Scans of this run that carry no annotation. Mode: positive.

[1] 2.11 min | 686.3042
155.079 = 7;
174.054 = 4;
226.153 = 4;
244.161 = 32;
245.165 = 3;
270.136 = 3;
301.182 = 18;
398.233 = 100;
399.235 = 22;
400.244 = 5;
622.016 = 10;
686.308 = 65

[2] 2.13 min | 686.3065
129.099 = 5;
146.060 = 2;
147.112 = 4;
155.078 = 7;
174.054 = 4;
226.152 = 9;
244.163 = 40;
245.165 = 6;
270.107 = 2;
283.173 = 2;
301.183 = 21;
302.190 = 3;
398.234 = 100;
399.237 = 26;
400.240 = 5;
513.257 = 2;
622.014 = 2;
686.305 = 62

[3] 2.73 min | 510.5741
102.053 = 14;
110.070 = 84;
136.073 = 100;
173.089 = 13;
175.116 = 35;
201.083 = 22;
209.099 = 30;
266.121 = 24;
269.122 = 18;
287.127 = 17;
304.155 = 16;
337.154 = 13;
337.195 = 21;
365.188 = 17;
408.227 = 14;
417.237 = 25;
436.221 = 14;
488.275 = 54

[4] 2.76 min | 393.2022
84.081 = 4;
86.095 = 9;
110.069 = 5;
120.078 = 5;
127.085 = 4;
129.099 = 11;
393.203 = 100

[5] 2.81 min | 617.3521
86.097 = 6;
225.120 = 5;
243.129 = 6;
253.163 = 12;
331.948 = 5;
351.957 = 6;
393.963 = 16;
399.229 = 16;
413.972 = 8;
415.964 = 8;
455.981 = 17;
475.987 = 16;
477.981 = 26;
516.308 = 6;
539.996 = 71;
555.353 = 6;
558.005 = 25;
617.350 = 100

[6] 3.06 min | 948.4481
88.039 = 5;
133.057 = 5;
143.117 = 5;
187.067 = 6;
227.062 = 25;
245.073 = 25;
258.104 = 6;
288.114 = 23;
301.145 = 10;
316.109 = 100;
317.111 = 14;
369.135 = 5;
373.132 = 5;
387.144 = 67;
388.146 = 13;
486.210 = 8;
814.366 = 6;
948.448 = 17

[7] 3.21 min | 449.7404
84.043 = 7;
86.096 = 9;
103.052 = 6;
120.078 = 100;
121.081 = 11;
129.100 = 5;
141.062 = 9;
143.112 = 7;
157.133 = 5;
158.089 = 14;
165.101 = 9;
186.085 = 9;
198.085 = 6;
226.076 = 7;
248.160 = 5;
252.094 = 7;
275.146 = 7;
369.256 = 5

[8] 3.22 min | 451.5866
86.095 = 8;
103.053 = 9;
120.078 = 100;
121.081 = 10;
129.100 = 8;
130.082 = 5;
136.073 = 5;
141.063 = 7;
158.091 = 12;
165.100 = 10;
181.059 = 5;
186.085 = 7;
198.085 = 7;
199.176 = 6;
226.076 = 8;
239.143 = 9;
275.145 = 8;
369.255 = 5

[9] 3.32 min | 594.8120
86.096 = 17;
110.069 = 6;
129.100 = 18;
136.072 = 9;
141.100 = 10;
143.113 = 6;
155.115 = 18;
171.110 = 9;
183.108 = 18;
200.136 = 100;
201.138 = 14;
228.129 = 30;
261.151 = 8;
299.166 = 8;
398.231 = 6;
419.215 = 11;
481.256 = 5;
550.257 = 9

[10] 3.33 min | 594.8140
86.095 = 25;
129.099 = 20;
136.074 = 14;
141.100 = 15;
143.114 = 10;
155.114 = 22;
171.110 = 10;
183.110 = 17;
200.136 = 100;
201.137 = 13;
226.114 = 7;
227.095 = 6;
228.129 = 28;
229.131 = 5;
261.151 = 10;
299.169 = 8;
419.222 = 8;
550.255 = 16

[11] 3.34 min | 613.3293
86.097 = 6;
110.070 = 7;
120.080 = 14;
129.100 = 9;
159.075 = 4;
183.113 = 5;
201.120 = 5;
237.119 = 10;
266.111 = 4;
613.327 = 100

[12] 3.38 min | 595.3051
86.096 = 27;
129.101 = 16;
136.071 = 8;
141.100 = 6;
143.119 = 10;
156.100 = 7;
171.109 = 9;
199.106 = 7;
201.120 = 100;
202.121 = 8;
229.114 = 17;
244.124 = 8;
261.149 = 8;
299.163 = 14;
342.202 = 6;
419.220 = 12;
420.215 = 6;
550.257 = 12

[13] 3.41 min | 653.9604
70.064 = 29;
84.080 = 29;
86.095 = 58;
101.070 = 35;
102.054 = 40;
110.069 = 98;
120.077 = 41;
133.059 = 100;
143.117 = 36;
155.078 = 30;
187.104 = 30;
213.086 = 37;
221.100 = 32;
228.126 = 29;
356.091 = 32;
398.247 = 35;
545.319 = 28;
646.346 = 42

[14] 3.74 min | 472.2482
469.238 = 15;
469.742 = 16;
470.241 = 4;
472.248 = 100

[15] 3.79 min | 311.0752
92.048 = 9;
108.043 = 38;
109.047 = 3;
127.048 = 4;
141.051 = 4;
154.058 = 12;
155.065 = 8;
156.008 = 38;
156.074 = 100;
157.011 = 2;
157.046 = 4;
157.077 = 7;
173.054 = 8;
218.019 = 9;
230.075 = 4;
245.099 = 12;
311.076 = 16

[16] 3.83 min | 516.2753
89.059 = 3;
129.100 = 3;
133.083 = 3;
513.263 = 14;
513.765 = 7;
514.265 = 4;
514.771 = 3;
516.272 = 100

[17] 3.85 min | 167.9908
84.959 = 8;
90.032 = 4;
92.048 = 7;
107.999 = 4;
109.010 = 17;
110.016 = 10;
124.019 = 24;
125.024 = 3;
134.002 = 4;
135.011 = 100;
136.018 = 35;
137.005 = 3;
138.013 = 2;
167.991 = 77

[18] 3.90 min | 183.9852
72.937 = 2;
102.032 = 2;
108.001 = 46;
109.004 = 3;
122.004 = 36;
130.038 = 10;
132.994 = 5;
138.965 = 10;
165.975 = 100;
166.981 = 23;
167.970 = 4

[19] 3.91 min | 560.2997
86.096 = 2;
89.061 = 3;
129.099 = 3;
144.075 = 4;
177.112 = 3;
221.130 = 2;
557.293 = 7;
557.794 = 3;
560.300 = 100

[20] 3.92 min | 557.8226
133.086 = 70;
144.074 = 100

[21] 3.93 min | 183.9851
102.031 = 4;
108.001 = 36;
122.004 = 35;
123.006 = 4;
124.001 = 3;
130.038 = 6;
138.964 = 9;
165.975 = 100;
166.980 = 15;
167.972 = 7;
183.988 = 2

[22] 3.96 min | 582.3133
89.057 = 9;
133.083 = 21;
579.305 = 7;
582.310 = 100

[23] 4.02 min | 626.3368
478.983 = 3;
539.996 = 3;
540.999 = 9;
559.011 = 4;
622.016 = 5;
623.021 = 100;
623.334 = 2;
624.021 = 28;
626.336 = 31

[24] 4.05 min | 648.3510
89.059 = 3;
120.080 = 5;
133.085 = 5;
144.074 = 3;
645.339 = 11;
645.850 = 4;
648.350 = 100

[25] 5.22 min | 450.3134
107.083 = 16;
135.115 = 10;
147.115 = 12;
149.129 = 14;
158.079 = 22;
159.114 = 19;
161.130 = 22;
201.158 = 13;
213.159 = 11;
215.175 = 18;
229.154 = 10;
229.192 = 16;
241.190 = 10;
321.252 = 32;
339.264 = 80;
340.265 = 11;
414.293 = 100;
415.298 = 32

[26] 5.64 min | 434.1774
83.047 = 4;
107.084 = 18;
111.040 = 4;
119.084 = 100;
120.087 = 14;
129.052 = 4;
131.015 = 4;
135.078 = 70;
136.081 = 9;
144.023 = 6;
153.031 = 5;
166.034 = 8;
175.039 = 6;
178.056 = 4;
185.007 = 6;
233.074 = 10;
236.083 = 5;
303.114 = 12

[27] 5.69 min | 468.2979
104.105 = 19;
124.998 = 12;
166.058 = 3;
184.070 = 100;
185.071 = 8;
258.107 = 4;
285.235 = 5;
450.287 = 5;
468.301 = 14

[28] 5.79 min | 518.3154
104.106 = 19;
124.999 = 6;
184.070 = 100;
199.036 = 4;
311.250 = 5;
500.301 = 9;
518.310 = 18

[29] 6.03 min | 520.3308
86.096 = 3;
104.105 = 21;
124.998 = 7;
184.070 = 100;
185.073 = 6;
258.104 = 3;
337.268 = 3;
502.320 = 5;
520.331 = 24

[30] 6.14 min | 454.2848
95.085 = 2;
155.009 = 3;
173.016 = 3;
239.232 = 2;
282.275 = 18;
283.277 = 3;
313.268 = 100;
314.272 = 17

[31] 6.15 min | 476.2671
120.964 = 8;
194.998 = 16;
313.268 = 37;
314.272 = 4;
335.250 = 5;
353.262 = 8;
415.216 = 9;
416.211 = 5;
433.226 = 100;
434.228 = 17;
449.192 = 4;
476.262 = 4

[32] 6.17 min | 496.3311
86.096 = 4;
104.105 = 19;
124.998 = 7;
184.070 = 100;
185.073 = 6;
258.105 = 3;
313.269 = 6;
478.321 = 5;
496.331 = 19

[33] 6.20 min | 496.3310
86.095 = 4;
104.106 = 20;
124.998 = 8;
166.060 = 2;
184.070 = 100;
185.073 = 6;
258.105 = 3;
313.268 = 6;
478.320 = 4;
496.331 = 15

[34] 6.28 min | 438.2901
155.007 = 7;
266.279 = 100;
267.283 = 23;
284.289 = 21;
285.292 = 5;
364.254 = 8;
420.279 = 5;
438.289 = 10

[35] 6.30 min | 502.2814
104.105 = 4;
120.964 = 7;
136.928 = 3;
145.992 = 7;
184.071 = 3;
195.001 = 10;
210.963 = 3;
339.283 = 30;
340.285 = 7;
379.274 = 5;
441.227 = 15;
442.233 = 6;
445.260 = 7;
459.240 = 100;
460.245 = 30;
461.253 = 5;
475.205 = 15;
502.282 = 8

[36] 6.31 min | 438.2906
155.008 = 5;
266.280 = 100;
267.282 = 16;
284.290 = 22;
285.293 = 3;
364.257 = 4;
420.278 = 2;
438.290 = 6

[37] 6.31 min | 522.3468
86.096 = 3;
104.105 = 18;
124.998 = 6;
184.070 = 100;
185.074 = 6;
258.105 = 3;
339.284 = 5;
504.336 = 6;
505.340 = 2;
522.346 = 27

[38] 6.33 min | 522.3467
86.096 = 4;
104.106 = 21;
124.997 = 7;
184.070 = 100;
185.073 = 7;
258.105 = 3;
339.284 = 5;
504.337 = 4;
522.347 = 19

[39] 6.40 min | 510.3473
98.983 = 4;
104.106 = 18;
109.099 = 3;
124.993 = 3;
135.114 = 4;
155.006 = 8;
184.071 = 71;
185.073 = 5;
247.052 = 3;
265.249 = 3;
339.283 = 100;
340.286 = 21;
463.257 = 3;
510.349 = 16

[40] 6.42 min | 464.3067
98.982 = 6;
155.010 = 8;
188.911 = 4;
292.294 = 100;
293.300 = 25;
310.304 = 23;
311.305 = 5;
390.272 = 6;
446.297 = 14;
464.307 = 11

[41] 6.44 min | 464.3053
84.080 = 3;
98.982 = 4;
155.007 = 7;
292.295 = 100;
293.300 = 24;
310.304 = 18;
311.306 = 8;
390.263 = 6;
446.288 = 5;
447.291 = 3;
464.307 = 9

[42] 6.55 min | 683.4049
89.059 = 3;
121.061 = 3;
124.079 = 2;
133.083 = 8;
144.075 = 3;
165.089 = 2;
166.085 = 2;
177.111 = 4;
188.100 = 2;
247.201 = 6;
291.228 = 3;
407.192 = 3;
451.223 = 2;
495.244 = 2;
680.385 = 5;
680.894 = 4;
681.388 = 2;
683.396 = 100

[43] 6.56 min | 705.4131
89.059 = 4;
102.066 = 2;
121.065 = 2;
133.083 = 7;
144.075 = 3;
166.087 = 3;
177.110 = 3;
188.098 = 2;
210.113 = 3;
247.204 = 6;
291.219 = 2;
407.201 = 3;
495.247 = 3;
643.998 = 3;
702.401 = 5;
702.898 = 4;
703.401 = 2;
705.409 = 100

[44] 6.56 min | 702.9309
102.068 = 21;
121.063 = 18;
124.077 = 23;
133.085 = 100;
144.075 = 45;
147.078 = 25;
165.089 = 22;
166.087 = 38;
177.109 = 36;
188.102 = 29;
209.113 = 18;
221.134 = 27;
247.204 = 30;
291.225 = 34;
451.220 = 29;
625.345 = 20;
643.990 = 17;
655.323 = 18

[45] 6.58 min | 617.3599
133.083 = 6;
144.076 = 4;
269.930 = 4;
289.942 = 6;
331.948 = 7;
351.954 = 6;
353.948 = 6;
393.965 = 15;
413.971 = 10;
415.968 = 10;
455.980 = 14;
475.984 = 16;
477.981 = 27;
539.995 = 67;
558.007 = 25;
614.349 = 8;
614.850 = 6;
617.358 = 100

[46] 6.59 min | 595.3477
80.055 = 2;
89.061 = 3;
121.064 = 3;
133.084 = 5;
144.073 = 2;
147.079 = 4;
177.105 = 3;
247.201 = 4;
291.224 = 2;
451.222 = 4;
592.336 = 9;
592.844 = 5;
593.337 = 3;
595.347 = 100

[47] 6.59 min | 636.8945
89.060 = 61;
121.061 = 33;
133.083 = 100;
166.090 = 25;
177.109 = 59;
291.235 = 32;
407.194 = 32

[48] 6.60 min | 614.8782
80.053 = 29;
89.059 = 46;
102.064 = 34;
131.070 = 29;
133.083 = 100;
144.077 = 33;
147.078 = 32;
166.084 = 28;
177.111 = 45;
247.202 = 60;
407.201 = 29

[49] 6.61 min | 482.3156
85.100 = 3;
133.085 = 3;
155.006 = 3;
173.017 = 4;
267.261 = 3;
310.303 = 11;
311.312 = 3;
341.240 = 2;
341.300 = 100;
342.301 = 21;
343.309 = 4

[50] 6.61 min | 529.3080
247.203 = 8;
341.305 = 5;
465.228 = 12;
526.294 = 21;
526.800 = 12;
529.307 = 100

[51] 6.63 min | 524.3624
86.096 = 4;
104.106 = 16;
124.998 = 5;
184.070 = 100;
185.073 = 5;
341.299 = 6;
506.350 = 5;
524.362 = 23

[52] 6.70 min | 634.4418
89.061 = 41;
121.062 = 20;
133.084 = 68;
165.090 = 30;
177.108 = 63;
209.114 = 32;
247.202 = 71;
248.202 = 26;
291.226 = 100;
292.238 = 25;
617.408 = 26;
634.445 = 21

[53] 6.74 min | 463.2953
294.310 = 11;
312.320 = 3;
392.285 = 2;
433.182 = 2;
463.297 = 100

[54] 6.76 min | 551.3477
104.105 = 23;
184.070 = 81;
185.074 = 11;
461.222 = 5;
532.367 = 6;
551.346 = 100

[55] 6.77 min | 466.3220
84.082 = 3;
155.005 = 4;
294.311 = 100;
295.314 = 29;
296.320 = 3;
312.322 = 24;
313.329 = 6;
392.282 = 8;
448.310 = 4;
463.296 = 25;
464.297 = 7;
466.323 = 11

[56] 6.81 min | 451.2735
95.086 = 11;
112.998 = 46;
121.099 = 6;
135.115 = 8;
169.024 = 73;
187.035 = 6;
265.246 = 8;
339.284 = 100;
340.289 = 29;
341.172 = 6;
341.286 = 4

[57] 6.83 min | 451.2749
83.082 = 6;
109.100 = 5;
112.998 = 54;
121.097 = 5;
135.117 = 7;
149.130 = 5;
169.023 = 76;
187.033 = 8;
247.238 = 4;
265.245 = 6;
339.284 = 100;
340.287 = 21

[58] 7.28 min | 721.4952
721.493 = 100

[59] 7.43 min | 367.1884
104.999 = 5;
151.004 = 6;
209.049 = 5;
255.084 = 5;
267.084 = 6;
367.189 = 100

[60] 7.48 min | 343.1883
71.951 = 2;
104.998 = 3;
110.974 = 2;
128.980 = 2;
151.004 = 2;
183.029 = 3;
189.040 = 3;
193.049 = 4;
197.044 = 2;
202.047 = 2;
207.034 = 2;
211.057 = 4;
223.059 = 3;
229.123 = 2;
241.070 = 2;
263.085 = 3;
343.188 = 100

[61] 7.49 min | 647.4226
343.189 = 100;
344.193 = 22;
345.191 = 3;
361.198 = 27;
362.203 = 6

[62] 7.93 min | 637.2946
147.114 = 6;
239.042 = 5;
295.104 = 3;
337.018 = 30;
338.022 = 3;
393.080 = 39;
394.084 = 8;
469.109 = 7;
525.171 = 33;
526.174 = 10;
581.233 = 100;
582.236 = 33;
583.239 = 6;
637.294 = 37

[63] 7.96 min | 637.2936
147.114 = 10;
189.160 = 2;
239.042 = 6;
295.106 = 4;
337.018 = 39;
338.020 = 4;
393.079 = 47;
394.083 = 9;
395.088 = 2;
469.109 = 9;
525.172 = 37;
526.177 = 11;
527.174 = 2;
581.232 = 100;
582.236 = 34;
583.241 = 6;
637.293 = 33

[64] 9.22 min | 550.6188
298.338 = 2;
299.344 = 1;
548.605 = 2;
550.619 = 100

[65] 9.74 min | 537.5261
281.290 = 12;
282.274 = 100;
283.278 = 22;
284.283 = 2;
299.300 = 18;
300.304 = 4;
537.524 = 3

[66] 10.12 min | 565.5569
281.292 = 12;
282.275 = 95;
283.278 = 23;
284.279 = 2;
299.301 = 21;
300.304 = 5;
309.321 = 18;
310.306 = 100;
311.308 = 24;
327.331 = 25;
328.335 = 4;
565.556 = 9

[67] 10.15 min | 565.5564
281.290 = 16;
282.274 = 85;
283.277 = 23;
284.281 = 3;
299.301 = 23;
300.302 = 4;
309.321 = 16;
310.305 = 100;
311.310 = 24;
312.311 = 2;
327.332 = 20;
328.335 = 4;
565.558 = 8

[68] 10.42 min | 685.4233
496.265 = 1;
497.267 = 1;
552.324 = 1;
685.424 = 100

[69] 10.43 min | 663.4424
307.101 = 2;
383.134 = 5;
439.196 = 34;
440.200 = 9;
495.257 = 100;
496.260 = 37;
497.265 = 6;
551.319 = 77;
552.322 = 29;
553.326 = 4;
607.380 = 52;
608.384 = 21;
609.387 = 5;
663.444 = 20

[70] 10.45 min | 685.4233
80.947 = 1;
190.896 = 1;
497.262 = 1;
552.322 = 1;
553.324 = 1;
609.389 = 1;
665.457 = 1;
685.424 = 100

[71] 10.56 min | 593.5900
80.949 = 3;
206.889 = 5;
309.322 = 15;
310.305 = 100;
311.309 = 27;
312.313 = 6;
327.332 = 26;
328.333 = 7;
591.360 = 4;
593.590 = 6

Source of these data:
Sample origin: Homo sapiens
Mass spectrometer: impact
Clinical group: inflammatory bowel disease
Material: intestinal biopsy
